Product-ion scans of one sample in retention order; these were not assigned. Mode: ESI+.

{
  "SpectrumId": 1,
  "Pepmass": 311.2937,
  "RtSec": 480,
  "Mz": [84.0862,110.1037,139.0354,140.0577,152.0641,163.1503,202.1346,220.2280,238.1035,257.2638,273.8717,275.2768,292.2639,309.2182],
  "h": [96,85,98,79,100,95,100,87,91,65,94,72,45,57]
}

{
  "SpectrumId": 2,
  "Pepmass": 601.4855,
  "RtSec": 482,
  "Mz": [164.9837,179.0029,180.0033,180.9797,194.9971,196.9823,197.0081,200.9870,213.0053,229.0020,231.0099,267.0885,268.0958,601.4850],
  "h": [8,18,9,14,12,8,9,7,16,10,7,6,6,100]
}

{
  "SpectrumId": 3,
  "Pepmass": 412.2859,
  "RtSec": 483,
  "Mz": [137.0746,137.0915,152.0958,179.1276,184.0722,205.1917,300.1964,310.0081,335.3217,337.2923,352.3751,369.2879,388.2890,412.2872],
  "h": [20,17,16,12,28,14,16,13,12,16,15,14,13,100]
}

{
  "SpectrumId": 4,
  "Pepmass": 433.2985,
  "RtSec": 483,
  "Mz": [164.9837,173.0126,178.9995,179.9977,181.0037,210.9931,213.0040,230.0001,230.9884,267.0848,282.1046,431.2873,431.3172,433.2998],
  "h": [15,10,41,13,19,11,13,14,10,13,12,12,10,100]
}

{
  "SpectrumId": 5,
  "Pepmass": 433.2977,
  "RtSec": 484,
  "Mz": [175.1142,178.9991,180.9808,194.9947,197.0116,198.9936,212.9999,214.9873,228.9996,229.9998,283.0823,299.0798,365.2021,433.2958],
  "h": [17,30,15,29,38,11,18,15,40,10,13,10,13,100]
}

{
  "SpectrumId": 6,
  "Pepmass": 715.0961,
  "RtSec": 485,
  "Mz": [115.0765,184.0724,193.0560,209.0349,227.0256,239.0015,441.2895,539.0223,575.5466,712.5248,712.5838,713.4739,713.5101,715.0947],
  "h": [13,15,18,13,16,14,17,12,14,18,14,20,28,100]
}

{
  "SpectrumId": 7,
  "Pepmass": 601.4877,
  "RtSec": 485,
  "Mz": [179.0007,194.9959,197.0160,198.9902,210.9887,213.0073,214.9872,229.0016,230.0017,263.0918,267.0931,598.5593,599.3928,601.4847],
  "h": [38,12,7,13,13,13,14,12,10,7,11,16,9,100]
}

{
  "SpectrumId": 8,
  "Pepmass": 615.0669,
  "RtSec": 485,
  "Mz": [135.0619,178.9976,197.0158,211.0059,225.0783,236.0264,297.1042,348.2352,537.0139,538.0161,539.0197,599.0272,599.5077,613.3973],
  "h": [64,58,70,44,46,38,47,49,56,70,36,100,39,47]
}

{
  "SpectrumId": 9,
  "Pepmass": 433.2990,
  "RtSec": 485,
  "Mz": [151.1563,154.9826,175.1156,179.0032,179.9979,180.9807,194.9975,196.0010,196.9462,210.9909,213.0060,254.9983,283.0844,433.2992],
  "h": [6,7,23,23,6,9,10,8,6,7,6,7,6,100]
}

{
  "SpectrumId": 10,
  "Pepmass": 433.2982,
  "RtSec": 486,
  "Mz": [131.0800,139.0032,159.0664,169.1988,171.0124,176.9507,179.0007,229.0035,249.0757,252.0181,281.1074,284.0912,431.2431,433.3005],
  "h": [10,9,13,11,10,12,24,16,14,10,19,12,11,100]
}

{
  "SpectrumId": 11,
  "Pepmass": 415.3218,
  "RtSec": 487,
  "Mz": [99.0186,101.0688,105.0015,120.9933,123.1154,183.1216,184.0723,185.0711,202.1358,217.0401,328.2232,413.2293,413.3099,415.3216],
  "h": [22,26,66,34,32,23,100,26,28,26,24,25,42,57]
}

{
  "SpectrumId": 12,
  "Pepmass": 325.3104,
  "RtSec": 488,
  "Mz": [113.1322,114.0699,157.1222,158.1176,169.1544,193.1426,213.9973,232.8735,235.2491,257.2498,267.2679,275.2627,285.2782,325.3138],
  "h": [16,14,12,15,14,14,16,17,13,22,13,14,50,100]
}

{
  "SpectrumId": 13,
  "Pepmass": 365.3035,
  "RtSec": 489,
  "Mz": [151.1488,180.1442,188.1116,236.0345,281.1041,349.2925,363.2382,363.2884,365.3002],
  "h": [8,7,8,8,7,9,5,13,100]
}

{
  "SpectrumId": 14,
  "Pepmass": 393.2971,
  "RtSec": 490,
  "Mz": [113.1323,114.1374,149.0236,150.0264,167.0343,168.0469,177.0841,181.1568,184.0750,280.1674,368.2634,391.3179,393.2973],
  "h": [3,1,21,4,14,1,1,1,1,2,1,1,100]
}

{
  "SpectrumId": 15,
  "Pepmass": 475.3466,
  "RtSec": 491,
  "Mz": [171.0193,239.1170,249.0664,250.0781,305.1318,306.1287,361.1930,362.2022,417.2564,418.2584,419.2442,473.3162,473.3894,475.3412],
  "h": [10,11,59,13,27,12,88,33,65,16,14,100,11,48]
}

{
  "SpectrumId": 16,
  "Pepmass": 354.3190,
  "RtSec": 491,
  "Mz": [97.0995,105.0697,111.1116,113.0749,127.0892,145.1089,147.0828,182.1219,212.1450,285.2638,312.3214,313.2935,331.3036,354.3219],
  "h": [7,9,11,12,6,8,8,9,11,9,16,23,54,100]
}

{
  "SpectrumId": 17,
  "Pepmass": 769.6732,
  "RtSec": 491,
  "Mz": [164.9877,179.0010,180.9759,194.9961,197.0085,213.0074,214.9832,228.9984,247.0154,281.1101,435.2823,436.2921,449.2915,769.6691],
  "h": [5,25,4,12,8,7,5,4,4,5,5,4,5,100]
}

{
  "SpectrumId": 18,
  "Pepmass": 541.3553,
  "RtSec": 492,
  "Mz": [117.0853,150.1014,249.0661,305.1308,361.1926,362.1984,417.2557,418.2483,473.3213,474.3214,497.3011,498.3080,538.3276,541.3539],
  "h": [8,8,28,15,67,21,32,10,44,15,33,9,12,100]
}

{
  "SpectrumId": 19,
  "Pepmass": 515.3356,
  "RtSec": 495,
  "Mz": [150.1325,195.1343,244.0827,305.1796,347.1469,361.1539,361.1955,442.3461,451.1693,473.3172,499.3904,513.4101,513.4474,515.3359],
  "h": [1,2,1,1,3,1,3,1,1,3,1,1,1,100]
}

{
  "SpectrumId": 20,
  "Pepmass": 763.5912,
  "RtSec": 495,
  "Mz": [117.0900,179.0026,184.0737,195.0003,213.0066,224.9881,433.2987,434.3059,435.2928,601.4858,602.4882,603.4753,745.5812,746.5895],
  "h": [10,20,13,9,9,13,40,10,11,100,35,18,15,11]
}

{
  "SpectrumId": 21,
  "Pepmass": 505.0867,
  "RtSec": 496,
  "Mz": [149.0465,326.9643,384.9540,385.9573,400.9854,401.9858,402.9590,402.9882,418.9933,419.9946,420.9908,489.0534,490.0581,491.0482],
  "h": [40,14,70,30,100,37,21,20,83,31,21,76,53,52]
}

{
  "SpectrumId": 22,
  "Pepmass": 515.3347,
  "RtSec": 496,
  "Mz": [123.1211,179.1037,195.9944,204.1001,209.0807,241.9581,271.1173,271.1461,283.0812,373.2000,494.3972,513.2177,513.4105,515.3345],
  "h": [5,4,3,4,3,4,3,3,5,5,4,4,3,100]
}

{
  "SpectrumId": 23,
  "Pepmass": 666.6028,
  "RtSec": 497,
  "Mz": [121.0145,137.0088,153.0031,155.0194,162.0401,171.0133,373.3009,391.3045,392.3120,625.5859,643.5870,644.5870,645.5884],
  "h": [15,10,8,4,6,9,6,31,13,5,100,43,22]
}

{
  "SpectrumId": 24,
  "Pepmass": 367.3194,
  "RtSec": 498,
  "Mz": [129.0947,163.1061,170.1496,185.1175,191.1751,195.1259,196.9797,212.9846,225.0927,265.8610,303.1545,303.3120,349.3105,367.3172],
  "h": [3,3,3,4,3,4,4,3,3,4,3,4,6,100]
}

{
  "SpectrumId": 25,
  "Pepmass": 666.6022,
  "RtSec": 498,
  "Mz": [121.0137,137.0081,153.0017,171.0144,264.2701,373.2922,391.3057,392.3046,407.2943,414.3152,643.5865,644.5870,645.5925,646.5795],
  "h": [25,16,8,12,4,6,33,14,5,5,100,48,19,5]
}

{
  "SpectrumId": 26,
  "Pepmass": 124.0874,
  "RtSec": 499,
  "Mz": [105.9546,124.0867],
  "h": [8,100]
}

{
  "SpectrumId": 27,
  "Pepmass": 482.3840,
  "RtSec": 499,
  "Mz": [109.1057,139.0751,167.1382,179.1164,191.1377,193.1636,195.1375,196.1421,255.1584,256.1634,410.2801,423.3452,424.3544,480.3782],
  "h": [6,6,7,7,6,10,82,15,58,14,7,100,32,8]
}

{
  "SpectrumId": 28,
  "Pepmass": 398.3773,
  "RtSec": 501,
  "Mz": [97.0992,101.0679,121.1014,136.1199,184.0663,247.2445,279.2706,299.2802,321.2750,338.3404,339.3464,340.3492,379.3323,385.6956],
  "h": [11,5,6,5,5,5,6,6,5,100,29,12,5,6]
}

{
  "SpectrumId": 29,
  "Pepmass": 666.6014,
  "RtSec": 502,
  "Mz": [121.0155,137.0069,153.0030,171.0127,172.0172,373.2889,389.2881,391.3057,392.3126,643.5835,644.5915,645.5873,666.5947],
  "h": [12,19,14,13,5,8,4,31,8,100,37,10,6]
}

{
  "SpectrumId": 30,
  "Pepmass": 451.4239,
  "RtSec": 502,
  "Mz": [114.0905,123.1136,140.0726,142.0007,161.1268,195.2117,198.1930,223.1432,295.2188,337.2722,374.3314,379.3107,386.3370,449.2814],
  "h": [100,13,13,16,12,11,11,18,11,13,13,12,12,12]
}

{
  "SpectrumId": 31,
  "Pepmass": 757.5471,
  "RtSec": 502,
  "Mz": [238.9683,239.0015,252.9875,254.9995,256.9803,257.0139,268.9836,323.0982,339.0883,425.1974,509.2988,677.4824,678.4841,757.5455],
  "h": [28,74,20,43,20,24,18,28,26,33,56,19,19,100]
}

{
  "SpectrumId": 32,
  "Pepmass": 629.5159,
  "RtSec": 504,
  "Mz": [164.9841,179.0004,194.9987,197.0119,213.0069,229.0003,460.9535,461.9542,550.9976,611.0418,612.0408,613.0408,613.4417,629.5186],
  "h": [11,20,20,18,17,21,17,10,12,40,13,17,9,100]
}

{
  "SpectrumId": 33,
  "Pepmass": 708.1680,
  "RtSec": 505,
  "Mz": [225.0515,344.0108,355.0667,357.0630,358.0650,371.1006,372.0966,373.0991,374.1045,431.0843,445.1253,447.1181,448.1183,708.1705],
  "h": [4,4,3,6,5,4,6,5,3,3,4,7,5,100]
}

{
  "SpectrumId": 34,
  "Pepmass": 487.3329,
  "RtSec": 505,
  "Mz": [119.0016,153.0020,177.1107,263.0800,264.0972,319.1439,320.1504,375.2068,376.2103,391.2853,431.2777,433.2381,485.3096,487.3373],
  "h": [15,14,21,33,12,57,37,100,37,16,32,14,14,64]
}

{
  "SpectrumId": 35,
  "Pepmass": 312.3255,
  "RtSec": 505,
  "Mz": [97.1006,102.0930,103.0545,189.1624,190.9993,225.0392,250.2529,253.1203,265.1370,271.0186,272.2694,310.2571,310.3139,312.3290],
  "h": [10,14,14,11,14,8,15,11,8,8,8,9,19,100]
}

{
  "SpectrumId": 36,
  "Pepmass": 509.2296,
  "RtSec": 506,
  "Mz": [140.1424,234.0374,235.0414,238.9994,275.0657,284.2909,300.0166,301.0168,406.3271,468.2009,469.2022,470.2010,507.3987,509.2371],
  "h": [36,26,14,18,13,23,39,12,12,100,23,61,11,15]
}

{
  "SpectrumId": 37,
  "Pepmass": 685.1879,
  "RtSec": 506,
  "Mz": [223.0636,225.0412,267.0005,285.0089,299.0628,355.0707,356.0643,359.0320,371.0977,372.1000,429.0880,445.1200,446.1151,611.0363],
  "h": [30,38,25,43,55,81,25,46,100,37,46,56,27,32]
}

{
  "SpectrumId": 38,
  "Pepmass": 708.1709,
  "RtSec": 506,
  "Mz": [166.1191,223.0633,225.0430,226.9893,301.0626,373.0925,374.1014,447.1280,563.5345,565.4841,579.9821,705.5551,705.7243,708.1718],
  "h": [10,22,18,9,9,12,11,13,11,8,8,13,15,100]
}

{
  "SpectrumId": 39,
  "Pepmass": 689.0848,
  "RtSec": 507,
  "Mz": [135.0635,215.0926,371.0944,460.9440,522.9622,523.9603,524.9619,611.0359,612.0377,613.0344,614.0387,673.0574,674.0656,687.4297],
  "h": [50,27,28,61,34,43,27,100,77,86,35,52,35,29]
}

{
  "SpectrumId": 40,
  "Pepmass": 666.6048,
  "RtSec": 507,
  "Mz": [121.0135,137.0081,153.0035,171.0156,373.2963,391.3031,392.3084,625.5714,643.5851,644.5906,645.5924],
  "h": [18,11,15,6,6,22,14,4,100,53,12]
}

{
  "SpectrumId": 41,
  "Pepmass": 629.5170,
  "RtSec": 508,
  "Mz": [121.0124,179.0002,194.9967,197.0108,210.9918,214.9887,229.0063,281.1047,297.1023,534.9685,611.0442,612.0438,613.4515,629.5178],
  "h": [10,30,18,14,10,8,17,25,8,11,14,8,12,100]
}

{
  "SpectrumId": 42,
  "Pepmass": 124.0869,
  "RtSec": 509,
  "Mz": [123.0894,123.9641,124.0869],
  "h": [3,17,100]
}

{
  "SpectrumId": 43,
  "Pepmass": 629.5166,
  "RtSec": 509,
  "Mz": [164.9863,179.0010,179.9973,194.9978,197.0129,210.9906,212.9979,214.9825,229.0011,249.0774,267.0895,611.0370,613.4400,629.5142],
  "h": [17,50,11,16,21,15,11,10,21,10,11,9,12,100]
}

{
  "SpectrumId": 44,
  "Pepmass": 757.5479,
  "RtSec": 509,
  "Mz": [239.0064,240.0050,252.9853,254.9997,255.9955,268.9779,323.0981,339.0942,407.1926,425.1997,509.2954,510.2940,677.4850,757.5413],
  "h": [79,22,45,60,19,23,46,19,25,26,60,26,29,100]
}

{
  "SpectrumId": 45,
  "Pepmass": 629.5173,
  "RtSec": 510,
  "Mz": [164.9850,179.0004,180.0016,180.9763,194.9947,197.0140,210.9877,214.9816,229.0047,263.0954,534.3875,613.4592,614.4562,629.5170],
  "h": [15,30,6,8,10,14,9,7,11,5,5,5,8,100]
}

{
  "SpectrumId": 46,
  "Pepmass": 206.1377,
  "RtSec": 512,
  "Mz": [76.0737,88.0491,109.0267,147.0676,151.1440,164.1118,189.1314,206.1367],
  "h": [36,14,18,15,8,8,14,100]
}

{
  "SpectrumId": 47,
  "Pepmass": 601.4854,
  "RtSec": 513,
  "Mz": [164.9830,179.0009,180.9789,194.9955,197.0109,198.9913,210.9908,213.0070,214.9874,229.0008,263.0994,267.0865,281.1078,601.4866],
  "h": [7,18,4,11,5,4,5,10,6,8,4,5,4,100]
}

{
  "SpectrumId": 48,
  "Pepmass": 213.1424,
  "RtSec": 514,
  "Mz": [82.0211,111.0358,127.0363,127.0899,178.1622,195.1354,195.1741,196.1302,197.1537,198.1115,213.1405],
  "h": [5,14,9,5,5,18,12,9,8,11,100]
}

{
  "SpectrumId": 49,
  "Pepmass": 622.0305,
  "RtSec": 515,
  "Mz": [124.0890,137.1541,175.1294,267.9415,282.2725,287.9452,312.3236,393.9673,413.9888,509.5516,595.4135,618.5992,619.6071,622.0291],
  "h": [6,4,5,4,5,4,4,4,5,4,4,4,8,100]
}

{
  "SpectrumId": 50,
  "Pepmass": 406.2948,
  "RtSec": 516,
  "Mz": [182.0451,183.0473,350.2321,351.2352,404.3169,406.2975],
  "h": [50,10,100,22,6,13]
}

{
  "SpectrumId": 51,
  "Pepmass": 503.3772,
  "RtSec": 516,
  "Mz": [105.0020,156.1134,226.1212,245.1545,277.9968,312.3037,317.1809,333.9073,335.1902,338.0105,345.2045,501.3695,501.4332,503.3841],
  "h": [73,28,20,42,23,21,34,21,21,26,41,20,23,100]
}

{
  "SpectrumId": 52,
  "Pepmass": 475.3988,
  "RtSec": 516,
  "Mz": [121.0123,156.0216,171.0141,180.9946,199.9893,223.1301,251.0834,265.1529,289.1792,419.2379,433.2988,434.2971,473.2844,475.4029],
  "h": [77,18,25,18,19,26,29,21,38,19,53,63,29,100]
}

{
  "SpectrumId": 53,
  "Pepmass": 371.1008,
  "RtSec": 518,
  "Mz": [251.9659,269.0045,274.2597,331.3056,351.3665,353.3296,355.0677,356.0634,356.1124,369.2892,369.3320,369.3835,369.4247,371.1055],
  "h": [22,14,14,14,15,20,100,57,21,17,13,31,26,27]
}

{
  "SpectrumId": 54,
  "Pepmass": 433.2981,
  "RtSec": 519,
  "Mz": [164.9847,178.9995,180.0011,194.9964,196.9784,197.0110,210.9903,213.0068,214.9831,229.0000,249.0778,267.0916,281.1037,433.2975],
  "h": [12,17,5,14,4,8,7,10,6,15,4,5,7,100]
}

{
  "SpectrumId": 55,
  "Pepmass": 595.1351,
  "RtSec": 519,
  "Mz": [207.0353,223.0634,225.0437,266.9993,281.0510,282.0515,297.0803,298.0782,299.0614,300.0615,355.0688,356.0690,357.0695,371.0997],
  "h": [15,38,19,19,44,18,55,14,100,17,69,32,16,19]
}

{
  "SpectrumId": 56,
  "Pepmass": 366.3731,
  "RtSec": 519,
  "Mz": [137.1295,149.1565,173.1286,179.0027,186.1852,228.9901,264.1659,284.2934,284.3391,326.2006,344.0694,350.1294,364.2399,366.3697],
  "h": [7,8,6,6,7,8,6,51,6,6,6,6,7,100]
}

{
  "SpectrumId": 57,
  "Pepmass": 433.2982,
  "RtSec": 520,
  "Mz": [164.9863,179.0023,180.0002,180.9793,194.9981,197.0074,198.0138,213.0046,214.9849,220.0271,267.0932,268.0865,281.1067,433.3008],
  "h": [20,34,12,8,26,9,7,12,17,7,10,7,11,100]
}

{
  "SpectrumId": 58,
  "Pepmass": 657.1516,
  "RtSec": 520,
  "Mz": [149.0471,281.0547,297.0868,299.0618,359.0292,400.9852,407.3014,475.0086,476.0013,563.0739,564.0785,565.0649,637.5298,655.5457],
  "h": [32,38,25,59,50,28,35,54,30,100,60,34,27,39]
}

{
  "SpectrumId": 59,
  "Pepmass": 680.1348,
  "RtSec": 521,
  "Mz": [237.9884,238.9661,239.0037,254.9925,323.0990,339.0872,389.3646,424.1711,425.1996,510.2894,677.4105,677.4847,677.5686,678.4882],
  "h": [17,26,62,37,36,27,17,17,18,16,18,100,18,68]
}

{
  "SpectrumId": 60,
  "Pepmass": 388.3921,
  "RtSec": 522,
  "Mz": [91.0552,130.0979,161.1228,167.0541,180.9809,211.9880,214.0172,219.1816,229.1974,243.2054,288.2703,299.0765,386.2469,388.3949],
  "h": [5,6,6,6,5,4,7,5,6,5,7,5,7,100]
}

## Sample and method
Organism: Homo sapiens
Instrument: maXis
Material: saliva
Method: C18 reverse phase, ESI positive, maXis
Extract: methanol-water (4:1)
Study: Children Saliva
Tags: Saliva Childhood Caries Health
Accession: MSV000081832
